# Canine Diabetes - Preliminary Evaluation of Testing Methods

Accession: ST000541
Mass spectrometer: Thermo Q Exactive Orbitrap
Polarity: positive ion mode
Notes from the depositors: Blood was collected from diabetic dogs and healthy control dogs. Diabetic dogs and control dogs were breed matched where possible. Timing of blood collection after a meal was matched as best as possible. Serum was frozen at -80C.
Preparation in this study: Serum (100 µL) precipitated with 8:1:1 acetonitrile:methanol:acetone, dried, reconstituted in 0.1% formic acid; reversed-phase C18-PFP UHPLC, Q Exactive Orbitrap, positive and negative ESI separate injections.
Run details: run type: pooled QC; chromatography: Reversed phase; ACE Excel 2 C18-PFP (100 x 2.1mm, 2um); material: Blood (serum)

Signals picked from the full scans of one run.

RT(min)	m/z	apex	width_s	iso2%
10.54	226.1795	1.4e6	2	-
10.54	266.1720	8.2e5	2	-
10.54	182.5986	2.8e5	2	-
10.55	130.0650	5.0e5	2	-
10.55	82.5371	2.9e5	1	-
10.56	90.5068	5.2e5	7	-
10.56	82.0221	5.1e5	2	-
10.56	310.2004	3.5e5	2	-
10.57	89.5066	1.1e6	3	-
10.57	70.0125	6.9e5	11	-
10.57	92.5223	3.3e5	3	-
10.57	82.5371	2.9e5	4	-
10.57	226.1430	2.3e5	3	-
10.58	91.5045	2.5e5	5	-
10.58	102.0061	2.9e5	16	-
10.58	242.6321	3.4e5	2	-
10.58	405.2837	3.2e5	2	-
10.58	95.0438	2.6e5	22	-
10.59	427.2656	1.4e6	2	4
10.59	387.2731	3.9e5	2	-
10.59	422.3103	2.5e5	2	-
10.60	273.1689	7.2e5	2	-
10.60	243.1584	5.7e5	2	-
10.60	323.1455	2.4e5	5	-
10.61	92.5223	3.2e5	17	-
10.61	227.1635	1.2e6	2	-
10.61	82.0221	5.0e5	3	-
10.62	182.5805	5.5e5	2	-
10.62	171.1012	3.4e5	3	-
10.62	157.1221	2.4e5	3	-
10.62	185.1168	1.4e6	2	-
10.62	302.2318	4.4e5	2	-
10.62	125.0959	3.2e5	2	-
10.63	90.5067	5.6e5	6	-
10.63	450.3204	3.8e5	2	-
10.63	432.3099	3.3e5	2	-
10.64	91.5044	2.5e5	5	-
10.64	236.1615	2.4e5	10	-
10.65	151.0750	2.5e5	3	-
10.65	361.1845	6.0e5	2	-
10.65	82.0221	5.1e5	2	-
10.65	378.2112	3.5e5	2	-
10.65	220.5826	2.5e5	2	-
10.65	215.1272	2.4e5	3	-
10.67	237.0863	1.1e6	2	-
10.67	102.0608	3.0e5	4	-
10.67	89.5066	9.9e5	1	-
10.68	256.1073	5.3e5	2	-
10.68	82.0220	4.7e5	1	-
10.68	82.5371	2.9e5	3	-
10.68	89.5066	9.9e5	2	-
10.70	210.1847	3.9e5	2	-
10.70	387.2002	3.3e5	2	-
10.70	214.1796	2.3e5	13	-
10.71	89.5066	6.9e5	2	-
10.71	190.1071	3.0e5	3	-
10.71	320.2421	8.3e5	3	-
10.71	354.1578	6.1e5	3	-
10.71	90.5067	4.6e5	1	-
10.71	370.1299	4.1e5	2	92
10.72	593.3261	1.3e6	2	9
10.72	319.1478	4.8e5	2	-
10.72	313.1407	4.0e5	2	8
10.72	359.1366	3.7e5	3	-
10.72	97.0760	2.7e5	164	-
10.72	587.3092	1.4e6	2	8
10.72	125.0959	1.3e6	2	-
10.72	169.5939	7.3e5	3	-
10.72	185.5688	5.7e5	3	-
10.72	239.1636	5.4e5	2	-
10.72	200.0923	3.6e5	3	-
10.72	143.1064	3.4e5	2	-
10.72	153.0908	2.6e5	2	-
10.72	383.1664	4.2e5	2	-
10.72	273.1692	3.0e5	2	-
10.73	306.2265	4.6e5	3	-
10.73	218.1535	2.6e5	3	-
10.73	361.1846	1.0e6	2	-
10.73	111.5407	9.8e5	4	-
10.73	378.2110	5.3e5	2	-
10.73	229.1428	5.2e5	2	-
10.73	79.0178	2.7e5	5	-
10.73	113.0354	2.7e5	4	-
10.74	201.1480	2.5e5	2	-
10.74	220.5828	2.7e5	2	-
10.75	129.0908	2.7e5	2	-
10.75	89.5066	9.0e5	1	-
10.76	91.5044	2.5e5	3	-
10.76	211.0960	9.1e5	2	-
10.76	82.0221	5.2e5	3	-
10.77	90.5067	6.4e5	4	-
10.79	89.5066	1.0e6	2	-
10.79	94.5456	2.3e5	43	-
10.80	82.5371	3.1e5	5	-
10.80	213.1480	2.9e5	3	-
10.81	70.0125	6.3e5	12	-
10.81	177.5826	2.8e5	2	-
10.81	297.1665	7.9e5	2	-
10.81	198.0958	7.5e5	2	-
10.81	276.1880	2.3e5	2	-
10.82	309.1664	2.3e5	3	-
10.82	82.0220	4.7e5	2	-
10.83	89.5066	8.7e5	3	-
10.83	102.0065	2.8e5	4	-
10.83	82.5371	3.0e5	4	-
10.84	91.5044	2.7e5	4	-
10.85	246.2421	1.4e6	2	-
10.85	229.1429	1.3e6	2	-
10.85	361.1847	1.3e6	2	3
10.85	378.2113	9.2e5	2	-
10.85	220.5827	7.6e5	3	-
10.85	383.1668	5.4e5	2	-
10.85	173.0806	3.5e5	2	-
10.86	187.1258	4.2e5	3	-
10.86	89.5066	8.9e5	2	-
10.86	91.5044	2.5e5	1	-
10.87	112.0755	5.8e5	3	-
10.87	148.5492	5.7e5	2	-
10.87	127.0563	3.1e5	2	-
10.87	317.1487	2.6e5	2	13
10.88	257.1740	1.7e6	2	-
10.88	135.5597	1.7e6	2	-
10.88	158.0809	1.4e6	2	-
10.88	169.0625	1.3e6	2	-
10.88	297.1665	1.3e6	2	-
10.88	275.1846	8.7e5	2	-
10.88	89.5066	8.0e5	2	-
10.88	84.0637	4.7e5	9	-
10.88	198.0959	4.6e5	2	-
10.88	275.1247	3.7e5	2	-
10.88	147.5695	3.7e5	2	-
10.88	253.1427	3.7e5	2	-
10.88	86.0964	3.7e5	2	-
10.88	199.1073	3.4e5	2	-
10.88	215.5780	2.8e5	1	-
10.88	467.0941	3.1e5	2	-
10.89	82.5371	2.7e5	2	-
10.91	241.1428	2.5e5	3	-
10.91	89.5066	8.9e5	1	-
10.91	82.0221	5.0e5	4	-
10.91	90.5067	7.0e5	4	-
10.92	261.1090	3.3e5	3	-
10.92	92.5223	2.8e5	10	-
10.92	82.5371	2.5e5	1	-
10.93	90.5067	7.0e5	3	-
10.93	70.0125	6.2e5	3	-
10.93	102.0059	2.8e5	3	-
10.93	314.2312	3.8e5	2	-
10.94	295.2260	1.8e6	2	2
10.94	313.2364	6.6e5	2	-
10.95	226.1270	1.4e6	2	-
10.95	353.2289	1.0e6	2	-
10.95	205.6137	7.1e5	2	-
10.95	512.3338	5.6e5	2	-
10.95	348.2734	2.3e5	2	-
10.96	89.5066	8.9e5	2	-
10.96	91.5044	3.3e5	5	-
10.96	82.0221	4.7e5	2	-
10.97	70.0125	5.7e5	2	-
10.97	82.5371	2.7e5	7	-
10.98	89.5066	8.4e5	2	-
10.98	176.0829	4.3e5	2	-
10.98	213.1480	3.9e5	2	-
10.99	231.1585	6.2e5	2	-
10.99	91.5044	2.9e5	2	-
10.99	375.2003	8.6e5	2	3
10.99	82.0221	5.1e5	3	-
10.99	227.5905	3.9e5	2	-
10.99	397.1826	2.7e5	2	-
11.00	392.2269	4.9e5	2	-
11.00	327.1406	2.6e5	3	-
11.00	90.5067	7.8e5	3	-
11.01	181.0568	1.1e6	2	-
11.01	241.1064	1.0e6	2	-
11.01	201.5700	8.1e5	2	-
11.01	181.0855	6.1e5	2	-
11.01	367.1354	2.7e5	2	-
11.02	448.3048	4.0e5	2	-
11.02	89.5066	8.7e5	3	-
11.03	261.1090	7.0e5	3	-
11.03	82.0221	5.2e5	5	-
11.04	70.0125	6.2e5	4	-
11.05	151.0750	2.9e5	2	-
11.05	102.0066	2.5e5	5	-
11.05	90.5067	8.7e5	3	-
11.05	89.5066	8.6e5	1	-
11.05	163.0387	3.1e5	2	-
11.06	353.2289	1.5e6	2	3
11.06	226.1270	1.2e6	2	-
11.06	313.2365	7.9e5	2	-
11.06	295.2259	5.7e5	2	-
11.06	348.2736	3.4e5	2	-
11.06	327.1405	2.8e5	3	-
11.07	205.6138	7.7e5	2	-
11.07	192.1378	7.5e5	2	-
11.07	428.2691	3.9e5	3	-
11.07	265.1411	9.1e5	3	-
11.07	225.1479	7.0e5	2	-
11.07	260.1849	2.7e5	2	-
11.08	427.2657	1.7e6	3	-
